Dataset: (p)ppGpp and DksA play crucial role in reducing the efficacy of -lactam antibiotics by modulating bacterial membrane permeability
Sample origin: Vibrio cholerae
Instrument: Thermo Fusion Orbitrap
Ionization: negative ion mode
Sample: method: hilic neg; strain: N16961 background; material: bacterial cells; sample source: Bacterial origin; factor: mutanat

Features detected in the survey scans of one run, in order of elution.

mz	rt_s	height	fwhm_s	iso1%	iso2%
448.735	28	5.5e3	32	-	-
482.808	28	4.8e3	23	-	-
404.953	28	4.8e3	12	-	-
442.700	28	4.8e3	21	-	-
416.659	30	5.3e3	34	-	-
127.015	30	5.0e3	21	-	-
136.040	30	4.9e3	21	-	-
370.991	30	4.8e3	35	-	-
514.636	31	6.6e3	35	-	-
362.784	31	6.2e3	35	-	-
250.982	31	6.0e3	39	-	-
280.820	31	5.6e3	34	-	-
154.947	31	4.9e3	23	-	-
474.777	31	4.8e3	19	-	-
219.176	35	5.1e3	30	-	-
490.591	37	5.2e3	34	-	-
218.986	37	4.8e3	28	-	-
458.763	39	6.9e3	32	-	-
270.880	39	6.1e3	34	-	-
169.877	39	5.8e3	9	-	-
210.963	39	5.8e3	28	-	-
676.434	39	4.8e3	19	-	-
500.620	39	4.7e3	30	-	-
129.976	40	6.9e3	34	-	-
489.662	40	5.7e3	34	-	-
992.103	40	5.2e3	18	-	-
296.882	40	5.2e3	19	-	-
492.588	40	5.1e3	30	-	-
84.009	40	4.9e3	9	-	-
532.696	40	4.8e3	25	-	-
384.884	40	4.7e3	25	-	-
113.024	40	4.6e3	37	-	-
354.752	42	6.1e3	32	-	-
498.662	42	4.9e3	41	-	-
291.028	42	4.9e3	35	-	-
344.931	42	4.7e3	28	-	-
164.839	44	9.6e3	12	-	-
544.722	44	5.7e3	21	-	-
522.551	44	5.0e3	21	-	-
115.921	46	1.2e4	16	-	-
194.906	46	8.6e3	14	-	-
192.959	46	5.2e3	23	-	-
124.001	46	4.6e3	12	-	-
282.070	47	5.1e4	9	-	-
283.068	47	3.2e4	7	-	-
117.929	47	1.6e4	11	-	-
143.915	47	1.2e4	11	-	-
169.877	47	8.0e3	11	-	-
212.075	47	5.6e3	39	-	-
300.098	49	1.2e4	7	-	-
281.121	49	9.5e3	11	-	-
114.934	49	8.5e3	14	-	-
118.918	49	6.6e3	12	-	-
404.952	49	5.8e3	11	-	-
257.819	51	4.6e4	7	-	-
255.822	51	4.1e4	5	-	-
332.175	51	3.0e4	5	-	-
449.331	51	2.2e4	5	-	-
381.247	53	5.5e4	7	-	-
363.125	53	3.5e4	5	-	-
153.868	53	3.2e4	7	-	-
307.195	53	2.7e4	7	-	-
327.164	53	2.2e4	11	-	-
155.865	53	2.2e4	5	-	-
326.751	53	1.8e4	11	-	-
421.203	53	1.6e4	7	-	-
659.466	54	5.3e4	7	33	-
136.892	54	4.9e4	9	-	-
279.164	54	3.9e4	7	-	-
685.482	54	3.7e4	7	45	-
657.450	54	3.2e4	7	-	-
653.302	54	2.9e4	9	-	-
469.284	54	2.7e4	7	-	-
715.493	54	2.2e4	7	-	-
756.519	54	2.0e4	5	-	-
395.130	54	2.0e4	7	-	-
404.219	54	1.6e4	7	-	-
284.174	54	1.3e4	11	-	-
303.200	56	5.3e4	7	-	-
309.154	56	3.7e4	7	24	-
730.504	56	2.3e4	7	-	-
295.138	56	1.8e4	7	-	-
283.138	56	1.5e4	7	-	-
731.486	58	5.1e4	7	38	-
715.456	58	2.5e4	7	-	-
705.472	60	4.4e4	9	-	-
248.080	60	3.7e4	5	-	-
663.424	60	3.4e4	7	-	-
761.498	62	5.4e4	9	-	-
733.465	62	5.1e4	9	-	-
817.465	62	4.7e4	12	-	-
152.996	62	4.2e4	12	-	-
250.145	62	3.9e4	12	-	-
487.065	62	2.5e4	12	-	-
367.286	62	1.6e4	11	-	-
314.078	63	4.9e4	7	-	-
91.022	63	4.5e4	7	-	-
135.895	63	3.8e4	23	-	-
627.521	63	2.9e4	9	-	-
655.552	63	2.5e4	11	-	-
373.045	63	2.4e4	9	-	-
299.026	63	2.0e4	12	-	-
287.223	65	5.4e4	7	-	-
224.028	65	5.2e4	11	-	-
247.171	65	4.9e4	18	-	-
671.466	65	3.4e4	14	-	-
313.239	65	3.3e4	14	-	-
387.275	65	3.0e4	7	-	-
283.228	65	2.6e4	12	-	-
793.420	65	2.2e4	7	-	-
253.181	65	1.7e4	12	-	-
195.139	67	4.2e4	11	-	-
333.228	67	4.1e4	9	-	-
225.008	67	3.9e4	7	-	-
257.176	67	3.1e4	5	-	-
236.105	67	2.9e4	5	-	-
132.946	67	2.4e4	18	-	-
255.196	67	2.2e4	11	-	-
625.505	67	1.4e4	34	-	-
531.260	69	5.4e4	9	-	-
225.150	69	5.1e4	7	-	-
163.040	69	4.4e4	7	-	-
108.902	69	4.4e4	11	-	-
128.959	69	4.3e4	12	-	-
589.266	69	4.1e4	7	-	-
169.087	69	3.2e4	9	-	-
227.166	69	3.0e4	7	-	-
110.899	69	2.8e4	9	-	-
149.009	69	2.5e4	12	-	-
158.061	69	2.1e4	11	-	-
311.223	69	1.9e4	16	-	-
182.046	70	5.0e4	5	-	-
166.040	70	4.7e4	12	-	-
315.254	70	2.7e4	14	-	-
112.988	72	4.5e4	12	-	-
135.045	72	4.1e4	7	-	-
845.659	72	3.6e4	16	-	-
136.040	72	2.9e4	9	-	-
155.108	72	2.4e4	7	-	-
672.456	72	2.3e4	19	-	-
567.236	72	2.0e4	7	-	-
315.145	72	1.8e4	11	-	-
545.240	72	1.8e4	7	-	-
191.108	72	1.7e4	19	-	-
331.176	72	1.6e4	11	-	-
373.187	72	1.5e4	9	-	-
177.092	72	1.5e4	18	-	-
777.597	72	1.5e4	14	-	-
150.002	72	1.4e4	16	-	-
359.208	72	1.4e4	9	-	-
215.129	72	1.3e4	9	-	-
83.025	72	1.3e4	7	-	-
299.150	72	1.1e4	9	-	-
287.187	72	1.1e4	7	-	-
115.004	74	4.7e4	7	-	-
155.071	74	4.0e4	9	-	-
146.025	74	3.9e4	9	-	-
185.082	74	3.9e4	9	-	-
113.061	74	3.4e4	11	-	-
317.161	74	3.1e4	7	-	-
199.134	74	3.0e4	9	-	-
305.161	74	2.9e4	5	-	-
285.207	74	2.5e4	7	-	-
129.019	74	2.1e4	16	-	-
241.145	74	2.1e4	9	-	-
289.166	74	2.0e4	14	-	-
201.113	74	2.0e4	9	-	-
141.092	74	1.9e4	7	-	-
241.108	74	1.5e4	9	-	-
303.145	74	1.5e4	7	-	-
345.156	74	1.2e4	9	-	-
387.203	74	1.1e4	12	-	-
289.130	74	1.1e4	12	-	-
357.192	74	8.7e3	12	-	-
177.056	76	4.5e4	7	-	-
185.118	76	3.5e4	9	-	-
812.486	76	3.4e4	18	-	-
744.482	76	2.9e4	11	46	-
375.203	76	2.4e4	7	-	-
259.155	76	2.2e4	7	-	-
157.050	76	1.6e4	16	-	-
329.161	76	1.6e4	9	-	-
417.213	76	1.5e4	11	-	-
303.182	76	1.3e4	7	-	-
259.119	76	1.1e4	7	-	-
283.155	76	9.2e3	7	-	-
255.124	76	7.8e3	7	-	-
197.082	76	7.0e3	7	-	-
247.010	77	5.4e4	5	-	-
175.097	77	5.2e4	7	-	-
159.103	77	4.6e4	11	-	-
329.234	77	4.1e4	9	-	-
173.118	77	4.0e4	9	-	-
784.454	77	3.6e4	11	-	-
700.491	77	3.5e4	12	46	-
702.509	77	3.1e4	11	53	-
343.213	77	2.4e4	7	-	-
187.098	77	2.3e4	12	-	-
315.182	77	2.1e4	11	-	-
257.140	77	1.6e4	9	-	-
